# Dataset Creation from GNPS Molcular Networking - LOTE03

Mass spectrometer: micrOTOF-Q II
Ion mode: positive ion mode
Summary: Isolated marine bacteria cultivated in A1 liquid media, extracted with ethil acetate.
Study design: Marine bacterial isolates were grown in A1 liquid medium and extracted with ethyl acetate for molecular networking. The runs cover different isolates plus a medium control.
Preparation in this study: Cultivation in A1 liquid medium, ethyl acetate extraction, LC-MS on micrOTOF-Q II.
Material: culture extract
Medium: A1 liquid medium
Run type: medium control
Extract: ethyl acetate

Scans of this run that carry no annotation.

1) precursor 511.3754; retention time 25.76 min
strong (>30%): 109.0934 133.0881 265.2521 309.2836 327.2042 353.2930 509.3109
medium (5-30%): 301.1393 375.2370 397.3143 480.3412 494.2746 495.3105 509.4149

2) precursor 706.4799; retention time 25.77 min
strong (>30%): 109.0933 133.0939 274.1806 283.2612 317.6985 347.2489 348.2659 353.2273 391.2911 393.2208 441.2790 698.4493 703.4900 704.4905

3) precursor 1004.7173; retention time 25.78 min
strong (>30%): 1004.7198
medium (5-30%): 109.0994 133.0859 987.6981
weak (<5%): 107.0832 263.2457 265.2556 266.2507 397.3535 410.2580 441.2973 543.9831 988.6927 989.6881

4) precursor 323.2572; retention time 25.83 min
strong (>30%): 265.2310 293.2055 321.2214
medium (5-30%): 91.0461 96.0533 105.0687 108.0698 119.0751 257.1712 262.1301 279.2617 287.2124 305.2224 307.2479

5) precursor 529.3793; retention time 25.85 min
strong (>30%): 117.0910 133.0854 291.2351 292.2296 301.2656 309.1940 315.1910 319.2212 359.2152 403.2389 485.3611 511.2755 526.3843 527.2991

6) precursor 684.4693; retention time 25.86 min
strong (>30%): 109.1021 133.0905 265.1516 267.2707 296.1917 309.1862 327.2102 347.2509 357.1993 405.1432 435.3149 503.3202 669.3699 682.3746

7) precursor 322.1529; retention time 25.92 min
strong (>30%): 91.0497 96.0397 105.0694 129.0662 149.0188 263.1350 303.2287 320.2267
medium (5-30%): 268.2220 270.0608 275.1077 289.2416 297.2389 307.2176

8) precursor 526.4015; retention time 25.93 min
strong (>30%): 327.2097 523.3043 524.3215
medium (5-30%): 131.0723 301.1359 305.1687 310.2007 313.2767 328.1992 401.2509 455.2319 507.3928 508.4033 509.4171

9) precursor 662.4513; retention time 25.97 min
strong (>30%): 105.0729 133.0929 267.2677 291.2072 309.1926 327.0702 354.2016 397.2393 441.2717 455.3175 459.2621 523.4653 652.4149 660.4243

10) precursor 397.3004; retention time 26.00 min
strong (>30%): 271.1421 379.2946 380.3003 397.3018
medium (5-30%): 93.0673 98.0891 103.0526 105.0649 272.1398 291.2258 293.2274 361.3022 369.3116 395.2819

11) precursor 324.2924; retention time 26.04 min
strong (>30%): 306.2814 307.2693 324.2940
medium (5-30%): 91.0517 95.0829 96.0861 98.0592 105.0731 107.0809 109.0996 119.0847 263.2351 308.2680 322.2360

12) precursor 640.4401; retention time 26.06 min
strong (>30%): 105.0757 107.0806 109.1023 133.0926 271.2368 303.1436 317.2022 319.2105 326.1989 331.2219 346.2735 353.2112 637.3528 638.3538

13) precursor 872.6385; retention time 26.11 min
strong (>30%): 305.1481 331.1663 354.2589 423.2961 443.1553 456.3169 486.3925 515.3077 518.3327 519.2442 527.3295 586.8704 839.6052 856.5995

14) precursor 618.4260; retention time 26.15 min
strong (>30%): 105.0657 133.0987 265.1626 291.1997 305.1646 309.1933 331.2188 347.2412 415.2474 583.4128 602.4156 608.3983 616.3474 616.5099

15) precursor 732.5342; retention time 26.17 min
strong (>30%): 375.2531 547.3353
medium (5-30%): 305.1743 310.1086 376.2584 381.1971 548.3378
weak (<5%): 291.2077 311.1134 353.2153 382.2034 423.3268 715.5344 730.3957

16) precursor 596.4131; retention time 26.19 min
strong (>30%): 109.1040 265.1619 299.2463 301.1397 309.1922 317.1166 321.2364 337.3139 353.2260 547.3225 564.3433 591.3576 593.3331 594.5458

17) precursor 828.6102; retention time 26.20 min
strong (>30%): 812.5815 828.6013
medium (5-30%): 133.0807 265.2517 283.2762 309.2800 310.2762 354.3148 398.3511 432.2269 552.2992 811.5884 813.3600 813.6040

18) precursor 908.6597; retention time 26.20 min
strong (>30%): 327.2682 347.2354 383.1229 385.2295 409.2168 450.1942 455.2987 501.2511 545.3062 559.2792 575.1403 617.6293 892.6079 893.6285

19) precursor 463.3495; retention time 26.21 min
strong (>30%): 133.0809 270.2304 280.1276 292.2450 303.1982 310.1902 318.1803 353.2190 427.3227 443.3165 444.3476 446.2584 459.2952 461.3282

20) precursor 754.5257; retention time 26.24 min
strong (>30%): 267.2599 281.1686 739.4494 740.4346
medium (5-30%): 282.1661 305.1561 311.2893 325.1951 347.2427 369.2160 399.2276 741.4335 751.5038 752.4776

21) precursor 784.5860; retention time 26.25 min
strong (>30%): 784.5787
medium (5-30%): 353.2914 767.5514 768.5602
weak (<5%): 309.2486 310.2567 441.3436 465.3437 503.3109 529.4384 704.4346 749.5430 769.5406 770.5885

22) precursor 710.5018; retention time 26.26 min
strong (>30%): 281.1645 347.2516 348.2595 695.4131 708.4004
medium (5-30%): 118.0839 265.2511 267.2778 325.1899 355.3178 537.5085 677.3948 696.4315 707.4111

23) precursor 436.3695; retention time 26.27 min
strong (>30%): 419.3371 421.3504 434.3690
medium (5-30%): 109.0984 111.1259 239.1392 301.1442 317.1708 381.3282 382.3159 383.3003 399.3450 420.3506 434.4610

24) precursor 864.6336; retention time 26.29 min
strong (>30%): 848.6130 849.6256
medium (5-30%): 133.0864 324.1451 330.1621 371.2557 421.2513 439.3015 455.1904 463.3232 521.2572 813.7816 847.5837 851.5814

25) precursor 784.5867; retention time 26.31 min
strong (>30%): 767.5482 768.5626
medium (5-30%): 309.2726 353.3059 357.2803 380.2648 381.2246 397.3476 441.2704 441.3640 486.4127 503.3055 704.4230 769.5743

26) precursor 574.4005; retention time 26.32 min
strong (>30%): 95.0854 109.1055 275.2728 279.1591 387.2789
medium (5-30%): 133.0842 149.0222 267.2634 280.1614 301.1423 308.1719 555.3768 571.4639 572.4648

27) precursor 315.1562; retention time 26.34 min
strong (>30%): 313.2261 315.1607
medium (5-30%): 107.0811 260.1626 262.2476 268.0981 279.2246 285.2158 297.1643 299.2545 300.1891
weak (<5%): 106.1037 277.2352 281.2553

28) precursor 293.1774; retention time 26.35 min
strong (>30%): 121.0316 149.0274
medium (5-30%): 93.0306 122.0303 150.0292
weak (<5%): 277.1907

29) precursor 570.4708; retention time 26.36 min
strong (>30%): 371.2302 553.4399 554.4422 570.4686
medium (5-30%): 133.0887 279.1705 301.1340 315.1627 315.2920 327.1960 372.2359 551.4229 555.4391 568.4388

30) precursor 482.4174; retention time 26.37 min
strong (>30%): 283.1765 465.3877
medium (5-30%): 133.0894 284.1759 431.3091 463.3622 464.3676 466.2678 466.3748 480.2899 480.4682
weak (<5%): 115.0454 293.1977 426.1761

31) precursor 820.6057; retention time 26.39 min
strong (>30%): 820.6076
medium (5-30%): 309.1909 423.3099 803.5812 804.5839 805.5703
weak (<5%): 133.0890 301.2876 302.2672 353.2085 354.2390 433.3479 635.3826 806.5344

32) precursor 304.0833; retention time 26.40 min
strong (>30%): 95.0842 304.0840
medium (5-30%): 91.0499 105.0692 107.0728 119.0831 122.0775 123.0771 137.0990 262.0715
weak (<5%): 104.0538 136.0239 285.2597 302.2539

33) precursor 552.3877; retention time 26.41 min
strong (>30%): 95.0870 109.1059 132.0885 133.0867 343.1237 347.2470 353.2232 371.2366 459.2705 503.3148 547.3308 549.3648 550.3784 550.5309

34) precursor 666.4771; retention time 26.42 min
strong (>30%): 281.1659 389.1762 651.3907
medium (5-30%): 267.2774 283.1687 311.2888 325.1951 327.2103 369.2239 371.2314 390.1758 652.3877 653.4120 664.3621

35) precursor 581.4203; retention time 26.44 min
strong (>30%): 301.1411 408.2769 452.2725
medium (5-30%): 130.1575 278.2261 281.1781 302.1461 325.1901 369.2250 409.2788 453.2754 563.3416 564.3266 565.3259

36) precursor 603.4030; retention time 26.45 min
strong (>30%): 603.4041
medium (5-30%): 415.2569 474.2558 475.2618
weak (<5%): 315.1664 416.2605 454.2688 455.2839 476.2719 583.4382 584.4410 587.4254 588.4391 601.4429

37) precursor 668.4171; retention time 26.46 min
strong (>30%): 281.1684 325.1977 651.3923 668.4174
medium (5-30%): 282.1592 283.1621 327.1942 369.2195 371.2229 389.1775 413.2497 652.4006 653.3893 654.4037

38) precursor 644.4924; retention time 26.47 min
strong (>30%): 459.2851 644.4999
medium (5-30%): 133.0886 267.2666 281.1108 308.2731 309.1870 311.2856 371.2456 415.2593 460.2880 627.4907 631.4474 642.4585

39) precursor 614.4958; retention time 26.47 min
strong (>30%): 415.2557 597.4641 598.4576 614.4883
medium (5-30%): 301.1388 309.1818 315.2912 416.2621 423.1725 509.4435 553.4521 595.4587 599.4732 612.4883

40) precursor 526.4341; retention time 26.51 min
strong (>30%): 327.2023 509.4096
medium (5-30%): 283.1768 309.1890 315.2796 328.2032 507.4022 508.4076 510.4100 511.4294 524.3641 526.4308
weak (<5%): 421.3648 493.3199

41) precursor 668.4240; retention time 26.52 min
strong (>30%): 281.1663 651.3924 652.3981 668.4226
medium (5-30%): 282.1633 283.1619 325.1974 327.1968 369.2207 371.2152 389.1960 413.2443 653.3909 654.4009

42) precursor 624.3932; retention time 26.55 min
strong (>30%): 281.1688 325.1967 369.2182 607.3682 608.3640 609.3615 624.3948
medium (5-30%): 282.1667 283.1659 326.1996 327.2054 371.2214 413.2487 610.3699

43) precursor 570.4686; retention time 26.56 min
strong (>30%): 371.2301 553.4360
medium (5-30%): 283.1722 315.2919 327.2007 372.2251 551.4162 554.4390 568.4359
weak (<5%): 309.1878 353.2549 377.3199 509.4023 555.4458

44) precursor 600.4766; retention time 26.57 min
strong (>30%): 321.2356 415.2584
medium (5-30%): 301.1464 322.2511 327.1934 371.2329 416.2604 447.2687 452.2696 453.2771 474.2589 587.4262 598.3289
weak (<5%): 408.2776

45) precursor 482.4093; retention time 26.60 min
strong (>30%): 283.1754 465.3806
medium (5-30%): 133.0911 284.1765 315.2824 463.3758 464.3733 466.3826
weak (<5%): 111.1197 285.1758 377.3304 421.3560 480.3089 480.4647

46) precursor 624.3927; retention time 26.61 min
strong (>30%): 281.1692 325.1946 369.2250 607.3651 609.3641 624.3922
medium (5-30%): 267.2692 283.1620 326.1962 327.1938 370.2244 371.2118 608.3682 610.3724

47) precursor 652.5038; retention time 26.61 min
strong (>30%): 635.4730 636.4773 652.5063
medium (5-30%): 265.2448 309.2803 353.3020 371.2285 397.3309 591.4512 632.4606 633.4645 637.4691 649.4827 650.4572

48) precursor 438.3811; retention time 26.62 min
strong (>30%): 421.3575
medium (5-30%): 133.0912 315.2846 419.3423 422.3604 436.3970
weak (<5%): 271.2548 377.3393 379.1321 413.2242 420.3605

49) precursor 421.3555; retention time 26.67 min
strong (>30%): 367.1351 419.2862
medium (5-30%): 117.0734 277.2333 278.2126 331.2170 347.2769 349.2774 378.3250 393.2516 402.2735 404.2469 405.2608 407.3321

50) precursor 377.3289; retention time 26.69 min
strong (>30%): 331.2187 332.2120 346.2414 347.2303 375.2616
medium (5-30%): 100.0759 259.1261 274.1484 278.2448 301.1607 315.1858 319.1609 333.2362 361.2073

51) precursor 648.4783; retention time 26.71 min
strong (>30%): 631.4470 648.4710
medium (5-30%): 301.1357 305.2443 349.2854 371.2280 491.2918 632.4548 635.4790 646.3444
weak (<5%): 107.0830 267.2671 633.4614 645.4066

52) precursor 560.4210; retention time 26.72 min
strong (>30%): 403.2389 543.3932 544.3987 560.4239
medium (5-30%): 305.2519 315.1753 349.2770 350.2884 404.2457 545.4064 557.2867 557.5021 558.3028 558.4832

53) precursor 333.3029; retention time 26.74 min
strong (>30%): 331.2162
medium (5-30%): 95.0920 105.0701 106.0633 109.1316 123.1096 174.1361 265.1599 273.1516 283.1116 301.2902 304.1919 310.1752 314.2328

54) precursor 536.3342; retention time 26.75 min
strong (>30%): 281.1653 325.1950 369.2224 519.3143 520.3182 521.3135
medium (5-30%): 133.0931 282.1689 283.1642 326.1989 327.1919 371.2173 393.1680 522.3148

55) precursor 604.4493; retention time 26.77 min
strong (>30%): 447.2620 587.4243 588.4229 604.4454
medium (5-30%): 121.0626 305.2463 327.2259 331.2696 349.2748 350.2857 359.2119 448.2681 589.4301 591.4463

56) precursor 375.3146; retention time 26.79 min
strong (>30%): 276.0530 331.2162 346.2413 347.2407 361.2264
medium (5-30%): 275.0503 278.2484 315.1956 317.0791 319.1633 320.1570 329.1999 355.2555 373.2314

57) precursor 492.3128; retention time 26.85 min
strong (>30%): 281.1675 325.1955 475.2865 477.2830
medium (5-30%): 133.0870 282.1672 283.1642 326.1969 327.1925 349.1455 351.1418 369.2256 371.2174 476.2926

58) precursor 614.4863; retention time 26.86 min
strong (>30%): 415.2574 597.4613 598.4644 614.4883
medium (5-30%): 315.2854 416.2596 553.4390 599.4678
weak (<5%): 309.1897 327.1978 337.2472 353.2120 371.2252 612.4307

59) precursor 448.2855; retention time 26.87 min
strong (>30%): 281.1678 305.1151 325.1948 431.2597
medium (5-30%): 133.0888 282.1712 283.1642 306.1204 307.1154 326.1924 327.1909 369.2233 432.2603 433.2575

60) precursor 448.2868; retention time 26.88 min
strong (>30%): 281.1670 305.1165 325.1958 431.2599
medium (5-30%): 133.0884 282.1697 283.1645 306.1229 307.1158 326.1982 327.1949 369.2185 432.2629 433.2601

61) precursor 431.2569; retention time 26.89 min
strong (>30%): 272.1597 387.2456 429.3119
medium (5-30%): 95.0839 273.1646 281.1668 301.1340 325.2062 335.2817 342.2019 370.2323 388.2390 395.3349 415.3437

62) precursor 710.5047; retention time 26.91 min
strong (>30%): 336.3242 337.3325 353.2189 355.2780 366.2975 376.3170 413.2649 485.3032 695.4211 696.4428 707.4860 708.4947
medium (5-30%): 347.2465 369.2250

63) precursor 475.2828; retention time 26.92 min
strong (>30%): 281.1651 315.1807 316.1835 329.1904 335.2727 399.1229 419.1948 441.1957 457.3389 459.3602 473.3275
medium (5-30%): 302.2123 433.2383 472.4573

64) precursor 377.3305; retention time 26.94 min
strong (>30%): 377.3250
medium (5-30%): 302.1514 303.1326 319.1804 320.1875 329.1381 359.1931 361.2042 363.3171 375.2785
weak (<5%): 321.1549 331.2037 345.1278 347.2472

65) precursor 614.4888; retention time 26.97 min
strong (>30%): 415.2589 597.4620 598.4673 614.4880
medium (5-30%): 315.2893 327.2074 371.2231 416.2574 599.4611
weak (<5%): 133.0891 309.2043 316.2914 509.4091 553.4365

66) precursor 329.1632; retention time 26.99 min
strong (>30%): 91.0604 111.0044 311.2060
medium (5-30%): 138.9955 157.0176 185.0934 231.8433 272.2143 286.2724 288.1284 308.9223 310.2201 313.1980 325.1426

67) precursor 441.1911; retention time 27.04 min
strong (>30%): 422.3589 441.1921
medium (5-30%): 133.0870 421.3476 423.3568 424.3484 439.3964 439.4903
weak (<5%): 134.0818 239.1494 378.3300 394.2914 407.3417 438.4925

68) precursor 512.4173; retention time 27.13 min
strong (>30%): 327.2021 495.3941 496.3975
medium (5-30%): 133.0877 283.1741 301.2772 328.2039 407.3379 451.3671 497.3939
weak (<5%): 302.2793 309.1923 359.2093 510.5541

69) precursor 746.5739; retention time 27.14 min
strong (>30%): 746.5680
medium (5-30%): 425.2157 547.3358 729.5407 730.5458
weak (<5%): 133.0831 315.2969 345.2271 365.2022 426.2195 548.3425 731.5716 744.4402 744.5632

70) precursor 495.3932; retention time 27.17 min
strong (>30%): 281.1708 282.1730 283.1642 327.1979 351.1400 476.2827 477.2829 493.3099
medium (5-30%): 133.0936 326.1999 328.2010 370.2199 478.2803 492.4564

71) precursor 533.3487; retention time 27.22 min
strong (>30%): 533.3509
medium (5-30%): 531.3899
weak (<5%): 281.1681 325.1985 369.2298 477.2136 519.3126

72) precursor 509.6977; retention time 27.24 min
strong (>30%): 133.0885 327.2041 495.3951
medium (5-30%): 89.0562 111.1169 117.0907 169.2002 177.1188 283.1761 301.2754 407.3405 451.3690 496.3971
weak (<5%): 97.0981

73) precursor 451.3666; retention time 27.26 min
strong (>30%): 283.1675
medium (5-30%): 106.0714 281.1569 282.1665 305.1318 306.1293 345.0930 346.2040 373.2219 374.2411 407.3439 433.2665 434.2565 449.3155

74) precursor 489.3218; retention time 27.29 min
strong (>30%): 489.3250
medium (5-30%): 487.3631
weak (<5%): 281.1618 349.1477 475.2868

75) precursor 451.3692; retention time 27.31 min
strong (>30%): 133.0911 283.1777 284.1726 407.3322 451.3625
medium (5-30%): 105.0694 282.1799 282.2873 301.2807 307.1194 432.2695 433.2566 434.2941 449.3016

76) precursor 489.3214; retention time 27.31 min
strong (>30%): 489.3242
medium (5-30%): 487.3639

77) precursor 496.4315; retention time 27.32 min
strong (>30%): 283.1760 451.3679
medium (5-30%): 301.2729 407.3342 452.3711
weak (<5%): 133.0858 284.1814 302.2856 363.3031 453.3753 494.4817

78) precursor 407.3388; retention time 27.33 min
strong (>30%): 91.0537 133.0812 153.9443 284.1782 301.1834 313.2071 314.1477 327.1961 328.1270 334.3387 338.1110 360.3193 371.3516 405.3028

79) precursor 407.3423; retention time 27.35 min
strong (>30%): 89.0594 106.0798 107.0825 111.1245 127.1500 133.0716 239.1656 264.0976 268.0844 280.1634 302.2881 312.1597 319.2891 363.3141

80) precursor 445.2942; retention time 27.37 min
strong (>30%): 443.3388 445.2978

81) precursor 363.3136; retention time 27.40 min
strong (>30%): 89.0528 107.0780 133.0887 272.1223 275.1503 306.1358 308.1768 319.2665 361.2107 363.3122
medium (5-30%): 92.0487 98.9936 111.1330 304.1583

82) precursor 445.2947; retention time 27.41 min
strong (>30%): 445.2975
medium (5-30%): 443.3390

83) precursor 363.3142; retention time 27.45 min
strong (>30%): 363.3109
medium (5-30%): 89.0560 97.0956 107.0685 133.0914 301.2828
weak (<5%): 108.0790 119.1056 134.0919 177.1083 195.1059 291.2044 319.2729 320.2851

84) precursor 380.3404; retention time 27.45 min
strong (>30%): 133.0890 363.3139 364.3165
medium (5-30%): 89.0557 107.0701 134.0903 151.0994 177.1179 195.1322
weak (<5%): 111.1166 117.0909 169.1992 319.2873 365.3193

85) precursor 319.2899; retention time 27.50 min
strong (>30%): 89.0534 107.0677 133.0848
medium (5-30%): 111.1217 133.1612 134.0868 137.0995 151.1002 258.0649 272.1049 276.0771 277.1341 285.1027 290.1788

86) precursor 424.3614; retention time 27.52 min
strong (>30%): 133.0883 407.3396
medium (5-30%): 301.2744 363.3172 408.3433
weak (<5%): 89.0569 111.1180 134.0922 239.1469 319.2815 409.3468

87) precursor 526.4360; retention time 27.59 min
strong (>30%): 327.2047 509.4095
medium (5-30%): 133.0883 283.1785 328.2061 510.4140 526.4354
weak (<5%): 315.2907 329.2087 511.4136

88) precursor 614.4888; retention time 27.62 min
strong (>30%): 415.2574 597.4623 598.4658 614.4899
medium (5-30%): 133.0874 309.1917 315.2900 327.2059 371.2293 416.2606 599.4697
weak (<5%): 316.2886 353.2177 553.4271

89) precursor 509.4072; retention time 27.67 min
strong (>30%): 283.1710 327.1989 465.3826 495.3844
medium (5-30%): 281.1062 284.1764 315.2936 341.2242 399.3292 427.3120 466.3847 479.3208 507.3268 507.4917

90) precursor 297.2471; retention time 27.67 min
strong (>30%): 105.0849 111.0511 117.0688 135.1224 136.0856 146.0719 262.0066 263.2423 264.1727 270.1487 280.2089 281.1841
medium (5-30%): 150.9886 266.3152

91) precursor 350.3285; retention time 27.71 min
strong (>30%): 133.0882 151.1010 333.3006
medium (5-30%): 89.0568 107.0689 334.3065 335.3028 348.2586
weak (<5%): 111.1177 113.1362 127.1484 152.1035
